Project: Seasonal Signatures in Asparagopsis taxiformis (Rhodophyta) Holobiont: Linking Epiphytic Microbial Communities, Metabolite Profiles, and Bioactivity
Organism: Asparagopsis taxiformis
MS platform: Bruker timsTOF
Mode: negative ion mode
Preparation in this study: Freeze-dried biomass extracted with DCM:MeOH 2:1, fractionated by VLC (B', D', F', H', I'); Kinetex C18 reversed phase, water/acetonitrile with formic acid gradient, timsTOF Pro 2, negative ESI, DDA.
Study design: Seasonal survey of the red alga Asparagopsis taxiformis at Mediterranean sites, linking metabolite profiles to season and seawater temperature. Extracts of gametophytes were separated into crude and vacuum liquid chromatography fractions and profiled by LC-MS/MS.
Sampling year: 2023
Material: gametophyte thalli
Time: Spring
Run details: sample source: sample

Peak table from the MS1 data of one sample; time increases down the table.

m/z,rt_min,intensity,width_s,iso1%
847.5219,9.59,6.6e3,7,-
658.2786,9.62,3.0e4,12,30
672.2944,9.62,1.5e4,11,32
323.2599,9.62,7.5e3,9,-
157.1238,9.68,5.6e4,12,-
395.3174,9.68,2.3e4,7,25
720.2958,9.68,6.1e3,12,30
295.2651,9.74,1.1e5,8,24
369.3017,9.82,6.8e4,7,23
228.8335,9.85,2.0e4,15,-
711.2898,9.85,1.2e4,7,-
230.8314,9.85,9.8e3,15,-
473.2834,9.88,5.9e4,7,34
339.3276,9.88,4.4e4,13,23
226.8354,9.88,1.0e4,15,-
658.2786,9.91,6.3e4,9,28
672.2943,9.91,2.6e4,11,32
417.3229,9.91,1.9e4,7,-
403.3073,9.91,6.8e3,9,-
283.2649,9.94,3.2e6,9,18
686.3097,9.94,4.4e5,14,29
700.3254,9.94,1.6e5,16,33
613.5607,9.94,6.7e4,9,45
516.2893,9.94,2.4e4,16,31
640.3041,9.94,2.3e4,13,25
924.5749,9.94,1.3e4,7,-
757.6572,9.94,1.2e4,7,56
391.0217,9.94,1.0e4,15,-
496.2829,9.94,9.5e3,16,36
666.3039,9.94,7.2e3,16,37
405.0377,9.94,6.6e3,15,-
332.2976,9.94,6.4e3,14,-
488.2582,9.94,5.6e3,9,-
676.2799,9.97,1.3e4,12,33
581.4066,9.97,1.2e4,5,-
476.2765,9.97,1.1e4,16,31
556.3021,9.97,7.6e3,16,38
680.3191,9.97,6.8e3,16,38
351.2522,9.97,6.0e3,7,-
383.3537,10.03,6.4e4,7,26
477.3591,10.03,7.3e3,7,-
309.2808,10.09,3.0e4,7,21
383.3173,10.09,1.1e4,12,23
527.3964,10.09,5.5e3,7,-
697.4077,10.12,8.8e3,9,-
625.3872,10.14,1.6e4,7,-
405.2869,10.14,5.8e3,71,-
679.3972,10.20,1.8e4,6,-
595.4224,10.20,1.1e4,7,-
451.2939,10.20,1.0e4,112,29
459.3276,10.20,5.7e3,7,-
827.5543,10.26,1.9e4,7,52
693.4135,10.26,1.7e4,6,-
720.2956,10.26,1.1e4,11,31
311.2965,10.33,3.3e4,7,-
389.3100,10.36,1.3e5,83,27
375.2944,10.36,8.7e4,75,27
697.4080,10.36,4.6e4,7,42
459.3282,10.39,1.2e4,7,40
367.3589,10.42,1.2e5,15,25
655.3976,10.45,1.1e4,9,38
297.2806,10.48,3.8e4,9,20
663.3664,10.48,1.9e4,7,40
681.4128,10.48,1.8e4,11,46
686.3097,10.51,1.7e5,15,30
700.3254,10.51,6.6e4,15,32
676.2783,10.51,1.1e4,16,-
172.9109,10.51,8.4e3,9,-
625.3871,10.51,7.4e3,7,47
665.3797,10.51,6.4e3,7,-
540.2569,10.51,6.2e3,7,-
699.4235,10.54,8.1e4,9,40
393.3746,10.54,1.0e4,15,28
449.2954,10.57,4.5e4,108,38
329.2891,10.60,8.7e4,47,26
669.4130,10.60,1.9e4,9,41
723.4238,10.60,1.2e4,7,46
682.3348,10.60,1.0e4,9,31
461.3639,10.60,7.5e3,9,30
668.3196,10.63,2.2e4,11,35
679.3978,10.63,1.7e4,9,46
727.4187,10.63,1.1e4,11,39
522.3932,10.66,1.0e4,102,-
720.2964,10.69,9.0e3,13,34
623.4543,10.72,3.0e4,7,40
725.4400,10.72,2.9e4,7,41
112.9858,10.72,2.8e4,60,-
695.4291,10.72,2.8e4,11,43
729.4344,10.72,7.2e3,26,45
459.3280,10.72,6.9e3,7,-
547.4232,10.72,6.8e3,86,45
519.3917,10.75,3.1e5,104,39
326.2710,10.75,3.9e4,8,19
711.4240,10.75,2.0e4,9,40
736.2902,10.75,1.1e4,9,36
282.2812,10.75,7.4e3,11,-
663.4891,10.75,7.3e3,97,-
344.2815,10.75,6.7e3,16,36
162.9828,10.78,1.9e4,8,-
306.2002,10.78,9.0e3,86,-
721.5026,10.78,6.1e3,33,55
397.3333,10.81,2.0e4,8,-
707.4909,10.81,6.2e3,13,47
713.4396,10.84,3.0e5,9,43
172.9110,10.84,2.4e4,8,-
534.1784,10.84,1.0e4,8,-
536.1755,10.84,5.7e3,8,-
336.3281,10.88,1.8e5,8,25
396.3491,10.88,1.9e4,7,-
717.4380,10.88,1.2e4,15,48
743.4502,10.88,1.1e4,11,46
380.7151,10.88,9.3e3,47,-
681.4135,10.91,4.4e4,9,44
693.4138,10.91,2.4e4,7,41
669.4135,10.91,2.3e4,9,45
725.4400,10.91,1.7e4,13,-
657.4133,10.91,1.1e4,9,42
727.4197,10.91,9.9e3,15,46
654.3040,10.94,6.3e4,7,28
484.3068,10.94,4.0e4,7,26
753.4349,10.94,1.3e4,7,53
462.3601,10.97,1.0e5,7,29
731.4500,10.97,8.0e3,23,-
509.3630,11.00,1.7e5,24,40
533.4074,11.00,1.3e5,58,42
587.3407,11.00,3.4e4,26,45
653.4605,11.00,2.5e4,22,52
593.3751,11.00,2.3e4,41,42
840.4788,11.00,1.5e4,26,47
705.5823,11.00,8.7e3,19,44
761.5799,11.00,7.2e3,56,62
718.3163,11.03,1.9e6,15,32
704.3008,11.03,1.9e6,15,30
312.2918,11.03,5.1e5,16,21
694.2719,11.03,3.9e5,15,29
473.3861,11.03,2.2e5,65,37
687.5798,11.03,1.5e5,68,52
701.5953,11.03,9.1e4,42,55
617.4836,11.03,8.0e4,76,56
423.0284,11.03,7.5e4,16,11
677.5509,11.03,7.5e4,23,50
533.3532,11.03,6.2e4,38,43
579.3587,11.03,3.7e4,69,42
239.0784,11.03,3.5e4,64,17
409.0126,11.03,3.4e4,16,9
641.5746,11.03,3.2e4,33,52
785.6710,11.03,3.0e4,58,64
598.2765,11.03,2.9e4,15,31
850.5072,11.03,2.4e4,22,43
551.3640,11.03,2.4e4,37,41
453.2719,11.03,1.8e4,40,34
715.4198,11.03,1.7e4,9,43
365.1651,11.03,1.6e4,64,28
804.5016,11.03,1.6e4,22,47
864.5229,11.03,1.4e4,24,50
578.2699,11.03,1.2e4,15,33
726.6263,11.03,1.2e4,22,46
831.6763,11.03,1.1e4,73,61
716.6021,11.03,1.0e4,36,58
611.3309,11.03,9.7e3,47,48
677.4505,11.03,9.6e3,35,56
821.6479,11.03,9.4e3,20,63
638.2889,11.03,9.2e3,15,34
597.3693,11.03,8.7e3,27,46
715.6108,11.03,8.2e3,68,-
569.3301,11.03,7.4e3,20,46
791.3490,11.03,6.7e3,13,37
738.2209,11.03,6.2e3,15,37
740.6421,11.03,6.2e3,22,42
493.3910,11.06,7.8e4,8,34
479.3751,11.06,4.3e4,8,32
658.2931,11.06,2.0e4,15,30
668.3198,11.06,1.8e4,10,32
662.3290,11.06,1.4e4,9,37
680.6212,11.06,1.3e4,24,47
723.4248,11.06,7.6e3,8,-
739.4183,11.06,7.3e3,9,42
723.4553,11.06,6.2e3,59,52
729.6285,11.06,6.2e3,33,50
709.4087,11.09,4.0e4,9,49
691.3981,11.09,3.5e4,7,47
648.3130,11.09,2.3e4,10,32
682.3350,11.09,6.5e3,10,-
727.4517,11.09,5.5e3,14,-
311.2965,11.13,1.3e5,7,-
293.1769,11.15,5.8e3,185,-
337.3121,11.17,5.7e4,7,23
564.3458,11.17,5.9e3,6,-
434.3099,11.20,3.2e4,6,24
785.3393,11.20,9.3e3,6,53
364.3228,11.24,6.8e3,6,-
411.3852,11.25,7.4e3,7,30
460.3441,11.31,6.8e4,7,30
353.3436,11.36,2.2e4,12,26
282.2812,11.38,4.3e4,10,21
672.2745,11.40,8.6e3,10,30
686.3101,11.43,2.3e5,10,28
700.3258,11.43,7.9e4,11,32
676.2808,11.43,1.6e4,13,30
516.2892,11.43,8.0e3,13,32
